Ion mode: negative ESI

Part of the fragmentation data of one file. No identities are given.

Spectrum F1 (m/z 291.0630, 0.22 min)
ions = {94.0283: 58, 108.0440: 221, 111.0185: 958, 135.0184: 64, 149.0342: 94, 152.0340: 167, 165.0291: 68, 182.0447: 555, 205.0220: 81, 225.0508: 999}

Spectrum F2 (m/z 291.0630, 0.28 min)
ions = {59.0125: 423, 72.9917: 999, 94.0285: 833, 108.0442: 926, 111.0184: 556, 112.9841: 172, 134.0228: 152, 136.9840: 913, 152.0353: 264, 205.0217: 758}

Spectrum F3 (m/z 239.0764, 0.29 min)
ions = {74.0234: 159, 85.0280: 214, 99.0550: 135, 104.9929: 138, 125.0706: 139, 127.0861: 295, 130.9892: 126, 146.9843: 999, 148.9829: 368, 171.0761: 467}

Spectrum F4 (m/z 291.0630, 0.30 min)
ions = {94.0286: 268, 108.0439: 601, 111.0185: 999, 136.9842: 147, 149.0345: 206, 152.0340: 331, 154.9953: 185, 182.0446: 728, 205.0220: 677, 225.0514: 270}

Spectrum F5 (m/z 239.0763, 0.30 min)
ions = {71.0123: 80, 85.0280: 65, 102.9553: 190, 113.0228: 159, 127.0863: 185, 146.9845: 588, 148.9836: 111, 148.9997: 108, 171.0762: 999, 192.9901: 63}

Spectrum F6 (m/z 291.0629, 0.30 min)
ions = {59.0125: 242, 66.0335: 176, 72.9915: 152, 94.0283: 657, 108.0439: 999, 111.0185: 616, 136.9842: 135, 152.0339: 392, 182.0447: 268, 205.0224: 392}

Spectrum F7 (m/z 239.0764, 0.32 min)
ions = {71.0126: 105, 74.0234: 105, 85.0280: 200, 104.9930: 112, 127.0860: 339, 146.9844: 999, 148.9832: 233, 148.9998: 85, 160.8405: 390, 171.0763: 348}

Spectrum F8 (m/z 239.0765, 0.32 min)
ions = {71.0122: 83, 85.0279: 99, 102.9551: 255, 113.0225: 281, 127.0858: 209, 146.9843: 999, 148.9829: 90, 148.9995: 102, 160.8409: 907, 171.0762: 982}

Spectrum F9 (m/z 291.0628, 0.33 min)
ions = {59.0125: 376, 65.9971: 155, 66.0336: 194, 94.0284: 772, 108.0440: 999, 111.0185: 449, 122.0235: 105, 134.0233: 162, 149.0341: 129, 152.0339: 263}

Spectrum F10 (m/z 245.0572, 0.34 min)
ions = {59.0124: 478, 65.9971: 222, 66.0335: 247, 80.0491: 126, 94.0283: 999, 108.0439: 731, 111.0185: 265, 122.0234: 106, 134.0232: 98, 152.0337: 109}

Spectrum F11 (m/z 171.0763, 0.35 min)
ions = {74.0236: 30, 83.0125: 42, 95.0120: 34, 111.0072: 999, 114.9503: 44, 126.8796: 580, 127.0865: 33, 134.8641: 116, 136.8615: 106, 171.0762: 30}

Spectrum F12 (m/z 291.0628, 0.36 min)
ions = {94.0287: 64, 108.0439: 184, 111.0185: 999, 135.0187: 60, 149.0340: 107, 152.0340: 170, 165.0296: 78, 182.0447: 518, 205.0219: 186, 225.0508: 954}

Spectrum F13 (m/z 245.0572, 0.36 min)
ions = {59.0125: 531, 65.9971: 282, 66.0336: 175, 80.0493: 159, 94.0284: 999, 108.0440: 802, 111.0186: 259, 134.0231: 96, 152.0337: 114, 216.0416: 133}

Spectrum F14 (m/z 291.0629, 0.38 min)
ions = {59.0125: 510, 65.9971: 246, 66.0335: 254, 72.9916: 106, 94.0284: 879, 108.0440: 999, 111.0186: 564, 134.0235: 108, 152.0336: 381, 205.0222: 552}

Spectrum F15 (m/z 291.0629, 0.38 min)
ions = {108.0438: 181, 111.0185: 999, 135.0185: 49, 149.0343: 117, 152.0337: 198, 165.0289: 98, 182.0448: 583, 205.0220: 525, 225.0509: 997, 291.0605: 41}

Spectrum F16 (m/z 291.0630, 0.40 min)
ions = {59.0124: 64, 66.0335: 67, 94.0285: 229, 108.0441: 426, 111.0186: 760, 149.0351: 67, 152.0337: 348, 182.0445: 498, 205.0218: 999, 225.0516: 96}

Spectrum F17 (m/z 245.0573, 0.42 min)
ions = {59.0125: 474, 65.9973: 126, 66.0338: 135, 80.0491: 128, 94.0284: 999, 108.0440: 897, 111.0182: 189, 122.0242: 139, 152.0341: 218, 164.8353: 127}

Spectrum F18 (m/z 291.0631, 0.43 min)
ions = {54.0307: 90, 59.0124: 189, 94.0284: 370, 108.0438: 452, 147.0062: 94, 175.0240: 219, 205.0219: 999}

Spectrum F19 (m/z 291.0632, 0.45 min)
ions = {65.9970: 127, 74.0022: 124, 94.0278: 119, 108.0439: 376, 111.0181: 118, 126.9032: 102, 137.8882: 104, 175.0242: 187, 205.0219: 999, 218.1926: 119}

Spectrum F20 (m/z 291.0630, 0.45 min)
ions = {69.9220: 40, 108.0442: 46, 111.0187: 329, 142.0584: 44, 152.0349: 69, 169.1033: 45, 177.8321: 38, 182.0443: 163, 205.0220: 999, 225.0513: 320}

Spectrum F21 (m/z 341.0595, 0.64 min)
ions = {52.3824: 806, 55.7460: 886, 61.3270: 824, 75.3712: 934, 84.8421: 999, 135.9837: 939, 154.7900: 872}

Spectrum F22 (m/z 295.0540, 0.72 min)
ions = {66.0335: 953, 92.9186: 126, 102.9873: 276, 130.9819: 999, 253.0127: 143}

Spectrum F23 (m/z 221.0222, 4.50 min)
ions = {137.0195: 14, 157.0258: 72, 176.9953: 12, 177.0320: 999}

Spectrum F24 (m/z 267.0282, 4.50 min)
ions = {55.2854: 81, 58.4511: 88, 146.2739: 86, 177.0326: 999, 202.3886: 86, 225.2162: 83, 236.5649: 86}

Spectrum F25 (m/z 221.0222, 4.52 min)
ions = {96.9992: 21, 97.0066: 25, 117.0129: 47, 122.8420: 20, 137.0195: 999, 157.0258: 279, 177.0322: 97, 181.0094: 21, 217.8939: 43, 217.9149: 37}

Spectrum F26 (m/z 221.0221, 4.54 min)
ions = {157.0260: 74, 177.0322: 999, 217.9097: 14}

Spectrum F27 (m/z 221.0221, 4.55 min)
ions = {51.0724: 41, 58.9521: 45, 66.0317: 43, 98.0762: 50, 108.1233: 55, 137.0196: 999, 157.0255: 282, 177.0321: 71, 217.8952: 153}

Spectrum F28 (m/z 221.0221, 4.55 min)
ions = {157.0259: 85, 177.0320: 999, 217.8948: 21}

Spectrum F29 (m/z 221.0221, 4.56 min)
ions = {137.0195: 114, 157.0261: 211, 177.0322: 999, 217.9008: 112}

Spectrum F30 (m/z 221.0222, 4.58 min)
ions = {52.1976: 65, 59.6583: 66, 97.2717: 69, 137.0198: 67, 157.0252: 130, 177.0325: 999}

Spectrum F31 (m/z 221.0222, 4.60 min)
ions = {157.0265: 44, 177.0319: 999, 207.9143: 39, 218.9593: 70}

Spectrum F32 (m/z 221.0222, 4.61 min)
ions = {62.8901: 140, 63.0690: 150, 111.8492: 138, 177.0320: 999}

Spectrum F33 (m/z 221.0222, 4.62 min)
ions = {64.9759: 638, 67.6649: 719, 79.8195: 643, 137.0195: 999, 150.9089: 614, 192.4054: 689}

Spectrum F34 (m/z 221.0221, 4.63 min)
ions = {61.9875: 74, 157.0252: 80, 177.0320: 999, 218.9641: 109}

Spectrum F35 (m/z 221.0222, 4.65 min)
ions = {91.0583: 586, 177.0321: 999, 198.9521: 507, 205.7608: 537}

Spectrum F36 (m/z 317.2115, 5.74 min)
ions = {92.9182: 58, 98.0503: 11, 112.9842: 313, 136.9083: 59, 140.9777: 11, 188.1474: 11, 200.7884: 11, 317.2113: 999}

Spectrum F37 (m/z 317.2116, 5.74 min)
ions = {84.8711: 85, 92.9184: 915, 112.9840: 539, 136.9085: 133, 139.9619: 102, 317.2108: 999}

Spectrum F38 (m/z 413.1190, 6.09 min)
ions = {118.9911: 136, 168.9881: 999, 169.0221: 10, 218.9852: 119, 368.9757: 18}

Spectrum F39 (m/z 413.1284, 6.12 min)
ions = {118.9911: 130, 168.9881: 999, 169.0219: 10, 218.9853: 120, 368.9756: 17}

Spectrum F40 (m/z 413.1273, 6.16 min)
ions = {62.9874: 30, 68.9942: 79, 118.9911: 999, 132.8223: 15, 168.9881: 365, 209.1896: 15}

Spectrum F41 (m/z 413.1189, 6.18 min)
ions = {118.9911: 305, 168.9540: 11, 168.9881: 999, 169.0312: 11, 218.9852: 48}
